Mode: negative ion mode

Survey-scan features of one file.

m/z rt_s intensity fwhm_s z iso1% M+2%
201.041 337 8.8e4 22 - - -
285.037 337 3.8e4 5 - - -
461.075 339 1.2e5 27 - - -
188.029 339 7.4e4 16 - - -
191.089 339 5.4e4 12 - - -
171.067 339 4.7e4 15 - - -
185.119 339 3.9e4 15 - - -
228.052 339 3.6e4 6 - - -
129.014 340 1.4e5 12 - - -
163.018 340 6.8e4 13 - - -
199.013 340 4.7e4 13 - - -
548.107 340 4.6e4 10 - - -
261.062 342 2.2e5 27 - - -
191.011 343 1.4e5 15 - - -
206.067 345 5.3e4 33 - - -
275.089 345 4.1e4 16 - - -
129.058 346 1.0e5 12 - - -
191.089 346 9.0e4 12 - - -
292.032 346 6.3e4 30 - - -
247.046 346 4.0e4 6 - - -
354.961 346 3.6e4 24 - - -
321.064 348 3.8e5 34 - - -
416.066 348 3.9e4 31 - - -
141.019 348 3.0e5 10 - - -
129.014 348 2.2e5 10 - - -
293.052 348 1.8e5 40 - - -
129.024 348 1.6e5 42 - - -
159.030 348 1.6e5 27 - - -
128.981 348 1.4e5 10 - - -
417.030 348 1.1e5 49 - - -
156.031 348 8.8e4 58 - - -
190.008 348 8.3e4 10 - - -
400.034 348 7.6e4 27 - - -
391.054 348 7.0e4 9 - - -
291.036 348 6.7e4 18 - - -
403.034 348 4.6e4 16 - - -
101.013 348 3.9e4 6 - - -
174.017 348 3.9e4 6 - - -
443.027 348 3.6e4 19 - - -
392.048 349 2.8e5 23 - - -
317.016 349 2.8e5 56 - - -
88.988 349 2.4e5 16 - - -
158.994 349 2.4e5 39 - - -
348.063 349 2.3e5 25 - - -
100.004 349 1.9e5 39 - - -
256.047 349 1.8e5 73 1 18 -
320.069 349 1.2e5 13 - - -
223.035 349 7.1e4 12 - - -
392.074 349 7.0e4 39 - - -
322.068 349 6.8e4 12 - - -
293.998 349 6.8e4 21 - - -
397.063 349 6.7e4 21 - - -
305.052 349 6.5e4 34 - - -
281.028 349 6.3e4 27 - - -
374.027 349 6.2e4 24 - - -
378.037 349 5.7e4 85 - - -
171.078 349 5.2e4 9 - - -
179.020 349 5.2e4 13 - - -
103.999 349 4.9e4 15 - - -
188.021 349 4.6e4 28 - - -
417.061 349 4.6e4 7 - - -
366.058 349 4.6e4 18 - - -
351.057 349 4.5e4 15 - - -
372.039 349 4.3e4 22 - - -
441.016 349 4.2e4 19 - - -
215.068 349 3.7e4 6 - - -
294.047 349 3.6e4 7 - - -
418.044 351 1.1e5 23 - - -
218.031 351 2.4e5 28 - - -
281.016 351 2.4e5 26 - - -
129.025 351 1.9e5 37 - - -
384.098 351 1.0e5 20 - - -
308.987 351 9.2e4 27 - - -
209.067 351 8.5e4 45 - - -
289.038 351 6.8e4 12 - - -
199.013 351 6.4e4 9 - - -
352.025 351 4.7e4 9 - - -
231.051 351 4.6e4 23 - - -
402.109 351 3.9e4 51 - - -
479.086 351 3.6e4 21 - - -
396.051 352 6.6e4 26 - - -
390.050 352 4.4e5 63 - - -
431.069 352 2.8e5 21 - - -
72.993 352 2.0e5 118 - - -
287.005 352 1.1e5 26 - - -
228.000 352 1.1e5 16 - - -
583.062 352 9.6e4 19 1 26 -
361.023 352 8.2e4 83 - - -
150.049 352 8.1e4 25 - - -
410.059 352 8.0e4 13 - - -
512.090 352 7.8e4 18 - - -
367.070 352 7.6e4 9 - - -
422.060 352 6.3e4 29 - - -
417.048 352 5.4e4 12 - - -
318.019 352 5.3e4 10 - - -
394.068 352 5.3e4 16 - - -
555.067 352 5.2e4 31 - - -
313.018 352 5.1e4 45 - - -
238.072 352 5.0e4 18 - - -
272.944 352 4.5e4 9 - - -
443.014 352 4.5e4 13 - - -
460.078 352 4.1e4 4 - - -
492.081 352 4.0e4 7 - - -
99.035 352 3.9e4 7 - - -
305.069 352 3.8e4 4 - - -
373.023 354 3.5e5 35 - - -
141.020 354 3.2e5 9 - - -
88.988 354 2.7e5 27 - - -
200.021 354 2.6e5 40 - - -
379.033 354 2.6e5 82 - - -
402.062 354 2.2e5 28 - - -
208.986 354 1.6e5 73 - - -
599.021 354 1.2e5 5 - - -
176.029 354 9.2e4 42 - - -
397.044 354 7.3e4 6 - - -
425.004 354 6.5e4 9 - - -
302.052 354 6.5e4 6 - - -
565.051 354 5.5e4 21 - - -
235.027 354 5.5e4 18 - - -
539.053 354 5.1e4 18 - - -
437.039 354 3.9e4 13 - - -
337.059 354 3.9e4 9 - - -
335.080 354 3.9e4 15 - - -
464.086 354 3.8e4 4 - - -
216.015 355 4.2e5 33 - - -
228.994 355 3.7e5 25 - - -
319.032 355 2.2e5 24 - - -
113.991 355 1.8e5 25 - - -
116.983 355 1.6e5 34 - - -
327.058 355 1.5e5 90 - - -
160.062 355 1.0e5 76 - - -
435.040 355 9.9e4 76 - - -
171.030 355 9.7e4 54 - - -
162.041 355 9.4e4 25 - - -
163.018 355 9.3e4 10 - - -
86.025 355 9.0e4 94 - - -
469.011 355 8.8e4 21 - - -
194.992 355 8.0e4 18 - - -
152.036 355 7.7e4 82 - - -
400.074 355 5.4e4 13 - - -
96.970 355 4.9e4 13 - - -
352.090 355 4.8e4 12 - - -
81.046 355 4.3e4 7 - - -
381.032 357 4.0e5 30 1 16 -
395.048 357 3.6e5 30 - - -
321.047 357 3.3e5 26 - - -
419.069 357 2.3e5 28 1 17 -
351.022 357 2.3e5 31 - - -
382.064 357 2.2e5 26 1 14 -
395.065 357 1.8e5 22 - - -
295.031 357 1.3e5 23 - - -
412.074 357 1.1e5 27 - - -
353.037 357 9.6e4 37 - - -
372.027 357 8.5e4 25 - - -
426.057 357 5.0e4 29 - - -
391.054 357 4.3e4 9 - - -
380.037 357 3.6e4 13 - - -
124.988 357 2.7e5 28 - - -
129.015 357 2.2e5 15 - - -
369.008 357 1.9e5 26 1 19 -
217.016 357 1.5e5 60 - - -
275.041 357 1.3e5 24 1 17 -
273.026 357 1.2e5 21 - - -
389.053 357 1.1e5 56 - - -
350.063 357 1.1e5 16 - - -
250.057 357 1.0e5 23 - - -
387.019 357 1.0e5 33 - - -
207.015 357 9.3e4 46 - - -
487.021 357 8.9e4 25 - - -
255.013 357 8.7e4 19 - - -
557.066 357 8.6e4 18 - - -
399.043 357 8.5e4 23 - - -
94.030 357 8.4e4 28 - - -
335.027 357 7.8e4 40 - - -
403.063 357 7.5e4 25 - - -
273.073 357 7.1e4 94 - - -
245.031 357 6.7e4 28 - - -
131.026 357 6.4e4 15 - - -
406.033 357 5.3e4 10 - - -
432.072 357 4.8e4 9 - - -
386.035 357 4.6e4 9 - - -
436.056 357 3.9e4 4 - - -
341.014 357 3.7e4 43 - - -
430.084 357 3.6e4 12 - - -
128.981 358 1.4e5 22 - - -
251.018 358 7.5e4 23 - - -
172.950 358 6.2e4 25 - - -
439.055 358 6.2e4 47 - - -
189.041 358 4.8e4 10 - - -
346.043 358 3.8e4 33 - - -
118.015 360 2.3e5 27 - - -
349.031 360 1.6e5 27 - - -
191.029 360 1.4e5 15 - - -
381.079 360 1.2e5 21 - - -
214.120 360 1.1e5 24 - - -
84.017 360 6.1e4 19 - - -
373.063 361 2.6e5 50 - - -
131.024 361 2.6e5 33 - - -
235.035 361 1.5e5 34 - - -
191.091 361 9.3e4 13 - - -
